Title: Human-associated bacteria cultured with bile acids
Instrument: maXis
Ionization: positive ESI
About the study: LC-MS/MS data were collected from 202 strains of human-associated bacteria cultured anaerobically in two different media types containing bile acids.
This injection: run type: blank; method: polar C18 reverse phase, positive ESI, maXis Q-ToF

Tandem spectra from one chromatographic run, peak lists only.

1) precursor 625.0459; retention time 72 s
mz,intensity
623.032,18
622.029,100
558.017,4
540.006,12
477.990,4
475.995,3
455.986,2
393.972,2

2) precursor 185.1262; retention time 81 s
mz,intensity
174.982,4
161.940,4
160.973,6
159.969,4
143.961,6
141.958,7
140.105,9
134.941,5
132.969,4
131.974,13
130.969,6
130.936,5
128.938,8
124.953,4
115.981,11
113.963,14
105.936,3
101.952,4
98.971,6
98.936,6
97.968,100
93.955,4
90.959,5
88.927,5

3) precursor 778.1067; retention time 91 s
mz,intensity
724.693,10
723.019,6
705.981,10
705.038,7
693.960,8
677.934,7
666.731,8
660.826,5
644.006,17
634.684,7
627.211,10
622.982,7
622.021,12
601.688,11
498.835,7
486.155,5
469.974,7
346.864,7
277.759,11
158.083,8
157.084,100

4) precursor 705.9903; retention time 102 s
mz,intensity
703.705,7
690.006,6
685.966,6
679.968,7
645.013,10
644.012,100
637.995,7
624.045,7
622.794,5
616.792,11
602.015,18
601.893,7
599.622,10
572.968,6
564.734,7
555.209,12
518.848,8
458.753,11
256.852,10
138.055,10
84.959,9
83.059,10

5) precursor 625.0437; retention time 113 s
mz,intensity
623.032,15
622.028,100
558.016,4
540.006,10
477.992,4
455.987,2
393.971,2

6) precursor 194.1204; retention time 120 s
mz,intensity
190.973,5
188.918,5
170.915,12
168.924,9
160.913,4
148.081,9
141.973,6
139.981,7
136.048,5
135.044,100
132.022,6
127.961,4
126.950,6
123.971,4
122.965,7
118.941,6
116.966,5
108.055,6
107.050,26
105.063,5
90.902,3
85.946,5
83.955,5

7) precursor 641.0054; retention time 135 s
mz,intensity
622.024,22
618.943,25
605.998,32
603.022,97
602.027,100
601.030,24
578.252,25
547.673,16
543.209,40
521.169,26
519.129,26
504.952,44
489.537,32
453.785,24
453.208,18
402.154,35
313.958,25
312.923,33
280.982,43
262.963,31
260.117,27
243.104,40
189.086,17
136.059,29
127.039,40

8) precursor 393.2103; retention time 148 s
mz,intensity
393.212,100
391.119,6
378.958,6
353.005,7
347.191,10
346.914,7
344.888,8
329.171,6
324.858,7
311.168,7
304.938,6
298.868,8
292.942,7
280.985,10
264.802,8
252.838,6
250.994,8
243.947,6
227.077,8
227.036,5
198.143,6
194.959,7
172.960,9
167.010,6
163.005,6
149.988,6
149.025,6
83.050,9

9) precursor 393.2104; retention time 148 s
mz,intensity
393.210,100
373.942,3
370.254,3
366.210,5
351.811,3
349.991,4
335.678,5
329.878,3
318.922,3
297.875,5
288.938,5
287.830,3
285.991,3
283.059,3
268.928,4
245.039,5
237.118,5
229.927,4
227.056,4
212.940,3
202.033,3
194.089,5
189.012,4
188.920,4
183.964,3
180.109,3
176.891,4
176.108,3

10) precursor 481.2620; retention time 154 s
mz,intensity
481.261,100
469.178,7
441.919,6
435.123,6
380.036,8
372.883,11
362.981,8
353.941,6
350.069,9
347.826,5
323.120,8
322.930,7
321.011,6
316.938,11
304.008,5
294.943,8
286.918,7
266.915,5
245.978,6
239.920,8
219.040,9
214.038,8
211.063,8
206.075,7
202.019,9
164.922,6
124.009,11
81.033,10

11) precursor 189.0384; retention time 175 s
mz,intensity
169.035,100
167.052,31
155.975,11
151.025,64
150.048,13
149.938,7
149.047,16
149.010,14
148.076,11
144.054,10
142.986,17
133.924,10
133.012,20
131.001,10
123.040,9
118.943,11
115.004,8
112.955,13
106.945,10
105.961,12
102.947,7
100.932,10
97.968,32
90.903,11
84.960,8
84.935,10
77.023,8

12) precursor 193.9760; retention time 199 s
mz,intensity
180.915,4
179.038,5
170.999,8
170.916,4
163.061,5
155.978,6
137.049,17
135.043,100
133.063,7
130.986,7
118.038,5
113.915,5
110.059,6
108.051,5
107.930,6
107.048,47
100.942,4
98.095,8
84.960,7
84.936,7
